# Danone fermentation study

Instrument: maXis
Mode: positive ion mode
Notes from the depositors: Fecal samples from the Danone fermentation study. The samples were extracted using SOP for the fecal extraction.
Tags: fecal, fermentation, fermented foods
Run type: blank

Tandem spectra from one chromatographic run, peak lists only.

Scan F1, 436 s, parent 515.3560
    101.0687,67
    129.0912,93
    140.0458,113
    166.0463,59
    397.2770,75
    434.9738,72
    455.9599,62
    470.3403,64
    493.8653,93
    515.3560,1000

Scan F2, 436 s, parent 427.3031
    97.0642,53
    140.9597,65
    233.0824,43
    250.8546,51
    253.1379,41
    266.2242,53
    316.2677,46
    329.2891,41
    425.2884,243
    427.3000,1000

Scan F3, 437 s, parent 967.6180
    261.1726,30
    337.1053,36
    365.1362,36
    507.8435,31
    602.3710,30
    921.6398,60
    922.6270,99
    963.6715,77
    965.6691,52
    967.6198,1000

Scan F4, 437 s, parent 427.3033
    141.0622,87
    151.9416,62
    187.0114,91
    197.1211,62
    224.9294,73
    350.8418,71
    362.2824,64
    378.7856,73
    425.2873,640
    427.3055,1000

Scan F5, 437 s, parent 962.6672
    87.0387,500
    145.0844,670
    337.1049,557
    357.1855,307
    488.7639,352
    654.4324,307
    921.5755,307
    921.6223,432
    936.9629,318
    962.6666,1000

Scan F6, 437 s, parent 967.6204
    87.0440,105
    337.0978,86
    486.7459,35
    587.5726,38
    864.5776,78
    921.6087,85
    921.7375,35
    922.6430,38
    963.6777,76
    967.6189,1000

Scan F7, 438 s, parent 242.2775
    85.0985,310
    98.0984,282
    121.1020,423
    142.9019,395
    142.9281,366
    142.9496,1000
    163.0910,296
    178.9580,423
    184.1801,380
    215.0196,282

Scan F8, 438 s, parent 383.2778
    121.1008,64
    130.0579,57
    136.0785,98
    157.0980,57
    164.9271,57
    222.8838,64
    233.0699,59
    364.8464,79
    381.3380,66
    383.2801,1000

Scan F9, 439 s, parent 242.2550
    83.0852,1000
    85.1050,717
    86.1049,478
    132.9631,522
    142.9521,543
    155.0050,500
    233.9482,478

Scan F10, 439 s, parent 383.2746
    81.0704,70
    109.1039,60
    164.9288,102
    186.9150,63
    303.2961,60
    315.3100,65
    381.1291,99
    381.2562,65
    381.3295,78
    383.2759,1000

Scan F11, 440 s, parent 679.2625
    98.9830,29
    262.9048,37
    337.1065,560
    338.1068,146
    339.2634,35
    347.9012,33
    365.0910,32
    365.1360,1000
    366.1385,200
    677.4086,46

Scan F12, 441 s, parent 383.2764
    97.1031,96
    142.9951,93
    143.0168,100
    164.9347,72
    284.8908,120
    337.8823,79
    363.2980,82
    381.1917,103
    381.2962,76
    383.2753,1000

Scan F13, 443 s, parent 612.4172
    114.0647,61
    115.0741,70
    173.1142,61
    245.0311,66
    265.1271,73
    485.7869,89
    505.3239,63
    516.7734,63
    601.4372,80
    612.4164,1000

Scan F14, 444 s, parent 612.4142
    101.0948,53
    117.0862,109
    175.1327,51
    337.1076,134
    416.7622,62
    480.8259,54
    601.4292,93
    609.9397,189
    610.4293,101
    612.4138,1000

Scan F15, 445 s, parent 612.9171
    92.0574,87
    99.0824,81
    115.0744,81
    121.0600,107
    164.9293,89
    215.1502,107
    302.7200,163
    581.3737,84
    609.9202,94
    612.9185,1000

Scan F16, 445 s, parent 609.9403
    81.0344,532
    81.0704,500
    117.0933,839
    186.1251,903
    187.0911,452
    215.1451,1000
    255.1612,484
    361.7137,468
    513.3646,500
    566.7628,468

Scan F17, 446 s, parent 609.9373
    117.0909,1000
    160.1415,206
    175.1300,254
    204.1545,222
    215.1441,222
    244.1644,508
    366.1154,222
    560.1669,341
    563.3608,262
    601.4282,254

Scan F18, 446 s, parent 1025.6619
    87.0451,73
    206.0847,63
    225.1449,69
    241.0656,93
    337.1018,69
    473.1277,65
    922.6187,83
    979.6659,119
    1021.6990,75
    1025.6627,1000

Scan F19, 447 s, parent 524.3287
    81.0369,126
    200.1201,86
    207.1039,113
    298.0683,106
    357.2071,132
    357.8331,93
    489.5165,119
    501.8219,156
    522.6016,361
    524.3260,1000

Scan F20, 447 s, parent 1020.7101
    87.0441,1000
    203.1257,248
    337.0974,296
    365.1407,568
    470.7745,248
    734.8173,312
    976.6857,208
    979.6599,544
    980.6493,448
    1020.7112,624

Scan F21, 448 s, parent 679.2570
    211.9221,28
    243.1038,27
    298.9844,24
    337.0634,41
    337.1042,537
    338.1053,67
    339.1093,23
    365.1356,1000
    366.1400,263
    677.4170,28

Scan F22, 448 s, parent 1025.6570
    87.0463,78
    144.1257,47
    164.9304,66
    226.1277,45
    979.6703,63
    981.6583,55
    1021.7186,92
    1022.7145,52
    1022.7433,55
    1025.6631,1000

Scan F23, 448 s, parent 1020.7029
    87.0421,946
    101.0308,195
    119.0950,221
    269.1339,248
    338.1130,329
    365.1479,255
    610.9365,215
    921.6098,383
    979.6545,416
    1020.6923,1000

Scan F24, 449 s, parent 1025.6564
    337.1053,98
    346.1508,40
    366.1395,90
    707.2162,47
    826.3745,42
    979.6633,55
    1021.7023,134
    1022.7142,100
    1023.7344,42
    1025.6639,1000

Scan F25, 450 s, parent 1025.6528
    87.0462,50
    229.1220,43
    233.0521,45
    313.1980,50
    348.1577,47
    481.1205,45
    809.2576,62
    1021.7111,54
    1022.6872,73
    1025.6603,1000

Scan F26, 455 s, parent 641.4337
    175.1308,166
    186.1208,62
    244.1134,62
    389.2710,88
    630.4390,86
    631.4359,96
    638.9435,92
    639.4149,84
    639.4470,96
    641.4386,1000

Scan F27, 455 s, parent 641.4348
    215.1407,29
    233.1738,33
    244.1735,33
    262.9128,28
    629.3150,28
    638.6054,29
    638.9636,63
    639.4642,53
    639.5534,35
    641.4376,1000

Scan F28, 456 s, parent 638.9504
    117.0924,1000
    215.1403,554
    244.1662,458
    273.1109,349
    273.1880,494
    380.3379,374
    617.7378,398
    630.9638,385
    636.3673,361
    636.5651,446

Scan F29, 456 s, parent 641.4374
    101.1001,36
    186.1218,105
    200.0442,37
    215.1427,60
    331.1999,47
    337.1034,62
    630.4484,45
    638.9523,106
    639.4607,62
    641.4386,1000

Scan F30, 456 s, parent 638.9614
    81.0298,548
    117.0905,409
    175.1368,559
    186.1294,505
    205.0548,344
    215.1467,1000
    233.1705,365
    273.1897,495
    302.1968,355
    636.3687,387

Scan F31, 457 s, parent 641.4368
    117.0921,62
    175.1318,41
    186.1253,57
    273.1931,29
    630.4464,95
    638.9587,77
    639.3950,36
    639.4633,73
    639.6400,51
    641.4372,1000

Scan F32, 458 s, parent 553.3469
    87.0429,214
    229.1403,90
    261.1679,56
    337.1030,111
    365.1362,52
    399.2306,53
    539.0021,53
    550.6309,103
    551.6315,167
    553.3470,1000

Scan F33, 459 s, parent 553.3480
    87.0428,109
    142.9460,103
    200.1281,107
    316.2072,89
    337.1018,213
    355.0612,91
    550.6293,237
    550.8740,111
    551.6215,89
    553.3478,1000

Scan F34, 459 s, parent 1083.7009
    87.0415,98
    338.0984,57
    365.1406,75
    533.6614,60
    991.6819,101
    1037.7041,80
    1038.6836,68
    1079.7512,166
    1080.7560,59
    1083.7024,1000

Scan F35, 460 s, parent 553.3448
    81.0295,106
    87.0470,78
    139.0689,76
    142.9473,88
    262.1714,78
    337.1078,185
    550.6375,257
    550.8536,82
    551.6384,90
    553.3506,1000

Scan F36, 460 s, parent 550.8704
    87.0247,446
    87.0447,1000
    167.0084,487
    177.1089,487
    195.1442,473
    337.1018,446
    338.1024,446
    354.2145,473
    548.4080,621
    548.6251,689

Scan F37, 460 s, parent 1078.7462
    87.0425,1000
    145.0849,405
    261.1720,417
    337.1097,798
    365.1365,512
    510.2571,452
    511.3429,369
    736.6802,369
    1074.6964,393
    1078.7422,893

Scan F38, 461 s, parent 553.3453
    87.0449,325
    164.9280,88
    242.2701,93
    337.1078,275
    338.1052,141
    371.1045,98
    550.6259,438
    551.4039,126
    551.6302,159
    553.3480,1000

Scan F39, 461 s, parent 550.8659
    200.1244,732
    203.1212,658
    225.0516,780
    292.8542,683
    298.3438,976
    316.1936,634
    337.1088,756
    444.7276,829
    465.2169,683
    545.6053,1000

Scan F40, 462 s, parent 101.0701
    89.0023,147
    98.0057,151
    101.0711,1000

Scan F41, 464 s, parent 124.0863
    116.9698,41
    124.0864,1000

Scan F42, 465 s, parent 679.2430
    186.9129,26
    226.9576,29
    337.0665,60
    337.1059,824
    338.1079,111
    365.1373,1000
    366.1404,298
    367.1451,32
    368.1470,35
    677.4061,65

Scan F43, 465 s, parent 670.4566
    81.0314,74
    117.0893,60
    186.1224,60
    233.1793,54
    234.1814,56
    273.1833,110
    620.4009,69
    667.9968,89
    668.4827,145
    670.4591,1000

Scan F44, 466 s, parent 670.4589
    81.0315,92
    99.0802,60
    117.0898,148
    175.1284,72
    256.1915,52
    273.1838,54
    291.7097,52
    667.9609,126
    668.4677,138
    670.4587,1000

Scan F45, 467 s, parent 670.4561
    81.0316,64
    117.0867,45
    175.1282,68
    215.1458,76
    233.1745,51
    244.1710,60
    281.7911,45
    340.2493,54
    668.4897,95
    670.4553,1000

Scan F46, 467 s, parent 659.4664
    81.0320,122
    117.0902,1000
    175.0757,119
    175.1321,300
    186.1218,306
    215.1499,257
    233.1745,196
    322.2266,113
    337.1122,107
    360.2185,153

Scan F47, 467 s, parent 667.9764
    117.0923,915
    137.0698,383
    175.1342,1000
    233.1701,394
    244.1598,596
    261.1029,319
    272.8516,319
    291.7133,309
    311.2976,394
    447.2791,372

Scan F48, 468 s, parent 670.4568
    117.0890,88
    175.1285,31
    186.1258,82
    194.9524,32
    233.1759,27
    311.2946,30
    660.4631,30
    668.4753,50
    668.5038,50
    670.4587,1000

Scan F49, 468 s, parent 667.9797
    117.0873,641
    175.1339,1000
    204.1531,461
    215.1389,697
    244.1617,674
    337.0741,405
    339.0027,449
    659.4573,573
    664.5963,427
    667.9746,506

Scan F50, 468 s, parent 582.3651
    87.0421,297
    200.1237,67
    258.1629,55
    365.1385,85
    498.5634,61
    559.3637,67
    578.3419,64
    579.8843,194
    580.3906,141
    582.3716,1000

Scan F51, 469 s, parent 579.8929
    87.0442,1000
    164.9251,332
    200.1225,243
    203.1308,224
    229.1481,271
    269.3176,164
    337.0984,178
    559.3684,215
    559.8760,234
    579.8929,360

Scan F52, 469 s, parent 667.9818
    117.0906,849
    138.0741,374
    175.1337,556
    215.1448,778
    233.1765,646
    244.1682,677
    314.2079,384
    418.2994,626
    494.4861,384
    667.9811,1000

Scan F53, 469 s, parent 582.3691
    81.0313,69
    87.0438,212
    200.1232,38
    229.1453,44
    261.1688,40
    365.1387,36
    559.8661,62
    579.8827,58
    580.3898,180
    582.3668,1000

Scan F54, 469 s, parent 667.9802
    117.0902,938
    118.0957,458
    175.1326,810
    186.1192,352
    273.1898,212
    312.2951,212
    323.1609,190
    337.1082,246
    338.1090,285
    667.9749,1000

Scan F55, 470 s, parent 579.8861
    87.0439,1000
    149.0596,147
    200.1225,316
    215.1482,138
    261.1719,280
    273.1882,138
    284.9428,147
    337.0981,187
    555.6789,129
    579.8909,449

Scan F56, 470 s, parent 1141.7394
    87.0450,120
    142.9411,61
    184.0712,85
    186.0639,66
    273.2125,70
    358.1372,68
    1028.0458,66
    1096.7463,70
    1137.7592,114
    1141.7402,1000

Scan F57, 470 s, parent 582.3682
    81.0312,171
    87.0436,241
    171.0999,51
    200.1198,59
    229.1191,53
    545.3571,62
    560.3869,51
    579.8972,202
    580.3912,58
    582.3664,1000

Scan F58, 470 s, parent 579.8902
    81.0681,165
    87.0434,1000
    89.0897,222
    229.1409,397
    285.0468,196
    287.1813,165
    302.2439,175
    337.1034,593
    564.6417,155
    579.8921,273

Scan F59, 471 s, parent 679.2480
    337.1035,477
    338.1046,117
    339.1082,21
    365.0293,31
    365.1352,1000
    366.1399,368
    367.1345,23
    677.4057,58

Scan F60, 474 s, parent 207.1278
    83.0585,42
    124.0871,219
    144.8624,65
    147.9786,33
    148.0874,147
    150.0699,44
    165.1129,524
    166.0991,88
    166.1222,61
    207.1240,1000

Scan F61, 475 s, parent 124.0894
    116.9764,50
    124.0874,1000

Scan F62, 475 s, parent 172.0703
    116.3759,75
    130.0612,1000
    172.0734,432

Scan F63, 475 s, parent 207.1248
    83.0587,118
    124.0838,183
    148.0479,68
    148.0888,278
    149.0873,65
    165.0900,55
    165.1119,887
    166.0985,333
    167.1223,40
    207.1257,1000

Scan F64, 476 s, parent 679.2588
    175.1335,34
    233.1696,35
    337.0448,33
    337.0632,36
    337.1060,543
    338.1086,116
    365.1351,1000
    366.1379,175
    677.3835,50
    677.4146,48

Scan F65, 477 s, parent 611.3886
    87.0436,275
    166.1319,61
    200.1150,67
    203.1335,96
    258.1619,65
    272.1723,63
    365.1400,116
    608.9192,81
    609.4153,74
    611.3879,1000

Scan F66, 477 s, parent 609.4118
    87.0446,1000
    145.0840,229
    200.1172,359
    223.0278,221
    226.1153,244
    308.3012,221
    345.2003,290
    431.0091,267
    586.3882,229
    609.4073,351

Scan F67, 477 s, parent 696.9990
    117.0894,1000
    151.1077,453
    175.1333,884
    204.1710,442
    233.1790,523
    337.0991,977
    360.7570,558
    522.5300,965
    523.5181,884
    590.1517,407

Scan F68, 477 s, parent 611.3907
    87.0438,266
    145.0876,37
    200.1209,30
    229.1405,79
    255.1748,24
    295.1543,27
    547.3556,24
    608.9097,120
    609.4179,113
    611.3864,1000

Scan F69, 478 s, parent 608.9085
    76.0706,114
    87.0438,1000
    88.0493,175
    200.1225,172
    229.1480,200
    258.1649,157
    267.1554,175
    337.1064,151
    588.3954,178
    608.9175,809

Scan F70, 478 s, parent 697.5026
    81.0299,474
    186.1245,1000
    215.1448,421
    244.1664,684
    313.2000,979
    486.8484,411
    522.5313,895
    534.8608,442
    612.4394,495
    697.5060,621

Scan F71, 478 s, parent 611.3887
    81.0308,33
    87.0443,402
    145.0867,41
    200.1190,89
    203.1234,55
    588.3676,39
    588.8860,67
    608.9097,126
    609.4173,147
    611.3895,1000

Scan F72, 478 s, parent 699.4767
    81.0299,57
    117.0918,152
    175.1350,67
    186.1207,65
    215.1454,32
    365.1324,31
    523.5172,42
    696.9959,192
    697.5025,132
    699.4750,1000

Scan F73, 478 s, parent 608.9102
    81.0319,184
    87.0440,1000
    117.0884,148
    200.1241,220
    229.1432,322
    261.1633,141
    319.2157,178
    473.5268,141
    559.3609,201
    606.4241,155

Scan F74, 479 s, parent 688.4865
    99.0794,244
    117.0894,1000
    118.0918,178
    175.1338,452
    186.1220,225
    215.1454,200
    233.1723,294
    244.1639,284
    337.0959,180
    365.1283,131

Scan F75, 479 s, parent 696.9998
    117.0889,605
    175.1399,493
    215.1456,324
    244.1641,416
    273.1863,430
    337.1081,401
    522.5233,859
    680.6073,345
    694.5222,317
    697.0066,1000

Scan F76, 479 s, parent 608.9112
    87.0445,964
    185.1255,194
    200.1225,508
    229.1429,302
    258.1585,567
    265.1433,167
    453.3441,151
    588.4041,198
    604.0519,135
    608.9120,1000

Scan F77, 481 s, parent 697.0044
    99.0780,350
    117.0907,570
    175.1344,883
    215.1424,416
    244.1671,365
    273.1953,358
    522.5253,372
    605.7680,350
    618.2097,321
    696.9980,1000

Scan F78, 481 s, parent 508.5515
    89.0539,56
    128.0009,82
    158.1196,68
    175.1380,75
    184.9531,56
    264.1958,84
    347.7859,63
    505.3250,77
    506.5373,107
    508.5489,1000

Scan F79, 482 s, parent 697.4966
    117.0891,1000
    176.1333,371
    337.1028,526
    365.1401,577
    389.2527,379
    487.3267,448
    522.5275,673
    561.3576,336
    670.9954,328
    679.4571,354

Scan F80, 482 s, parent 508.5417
    83.0741,66
    164.9302,77
    176.7911,110
    185.1221,75
    256.2635,155
    281.2962,73
    286.8336,75
    505.7672,55
    506.4718,62
    508.5453,1000

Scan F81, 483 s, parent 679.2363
    117.0908,46
    175.1343,27
    204.1594,49
    233.1742,59
    337.1052,616
    338.1049,113
    365.1362,1000
    366.1375,134
    367.1454,32
    677.4143,88

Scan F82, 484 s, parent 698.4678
    184.0730,218
    215.1470,203
    338.1046,239
    446.3774,208
    503.3221,198
    696.4860,244
    696.6147,274
    696.6577,193
    696.6881,193
    698.4649,1000

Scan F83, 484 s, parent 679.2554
    115.0725,44
    337.0490,40
    337.1056,412
    338.1097,213
    339.1023,54
    365.1372,1000
    366.1418,234
    367.1344,40
    677.4047,83
    677.5029,45

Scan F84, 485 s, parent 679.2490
    115.0772,26
    175.1320,34
    204.1553,27
    233.1717,41
    337.1041,445
    338.1093,123
    339.1140,24
    365.1358,1000
    366.1390,219
    677.4131,54

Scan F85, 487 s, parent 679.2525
    243.0950,20
    337.1049,481
    338.1119,80
    365.1361,1000
    366.1412,185
    367.1465,36

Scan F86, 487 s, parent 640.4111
    87.0426,203
    99.0765,36
    117.0931,29
    200.1235,37
    229.1424,121
    261.1724,31
    631.4521,34
    637.9340,249
    638.4395,261
    640.4126,1000

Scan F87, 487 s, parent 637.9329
    87.0438,1000
    145.0769,145
    200.1202,133
    203.1285,269
    229.1406,189
    377.2576,115
    546.9831,106
    635.4480,150
    636.4064,133
    637.9398,938

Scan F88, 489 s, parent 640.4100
    81.0308,41
    87.0436,141
    200.1215,87
    203.1241,42
    229.1390,56
    287.1918,46
    316.7082,34
    637.9310,216
    638.4337,185
    640.4105,1000

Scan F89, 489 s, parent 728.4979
    99.0798,86
    117.0911,73
    215.1447,57
    233.1756,43
    337.1054,52
    724.6209,81
    725.5886,47
    726.0196,129
    726.5164,111
    728.4972,1000

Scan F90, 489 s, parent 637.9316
    81.0311,130
    87.0439,1000
    203.1228,189
    258.1696,155
    325.2049,119
    418.7524,119
    617.3999,124
    617.9042,124
    618.4248,158
    637.9254,661

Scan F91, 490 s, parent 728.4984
    81.0322,27
    117.0912,55
    118.0936,29
    186.1250,27
    215.1429,27
    233.1745,38
    365.1451,35
    726.0192,219
    726.5270,135
    728.4960,1000

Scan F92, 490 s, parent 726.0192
    101.0964,429
    117.0905,650
    175.1365,1000
    291.2108,429
    331.2203,328
    337.1048,311
    718.0143,294
    723.5875,593
    724.5174,333
    726.0270,887

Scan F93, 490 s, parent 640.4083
    81.0330,107
    87.0430,278
    229.1287,99
    253.8162,55
    345.2231,84
    617.4040,59
    617.9174,66
    637.9395,212
    638.4280,134
    640.4104,1000

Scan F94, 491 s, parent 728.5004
    81.0298,31
    117.0914,130
    175.1340,64
    215.1408,30
    233.1742,34
    273.1892,43
    725.1420,32
    726.0239,187
    726.5197,156
    728.5008,1000

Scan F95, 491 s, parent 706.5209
    117.0908,442
    175.1335,467
    204.1521,146
    233.1767,290
    262.1947,141
    291.2095,104
    365.1355,1000
    366.1396,210
    703.6309,259
    704.6432,119

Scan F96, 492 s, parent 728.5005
    117.0906,116
    175.1316,50
    186.1246,46
    215.1469,31
    244.1679,31
    291.2128,34
    717.4954,45
    726.0175,186
    726.5219,175
    728.4974,1000

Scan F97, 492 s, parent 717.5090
    117.0927,1000
    118.0923,169
    175.1304,550
    186.1250,596
    215.1446,353
    233.1692,367
    244.1667,194
    273.1887,259
    337.0821,180
    447.2876,208

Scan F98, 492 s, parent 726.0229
    117.0927,1000
    175.1319,667
    186.1255,293
    233.1768,350
    337.1038,260
    718.0179,313
    722.5801,415
    723.6055,228
    724.0377,248
    726.0168,545

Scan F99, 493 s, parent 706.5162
    108.0854,105
    115.0750,115
    117.0919,283
    175.1321,289
    204.1553,146
    233.1743,153
    337.0947,102
    365.1343,1000
    366.1372,193
    460.6612,78

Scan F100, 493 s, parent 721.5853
    81.0322,190
    99.0798,253
    101.0969,230
    117.0898,240
    175.1338,580
    186.1238,283
    215.1456,183
    244.1660,237
    291.2227,230
    721.5836,1000
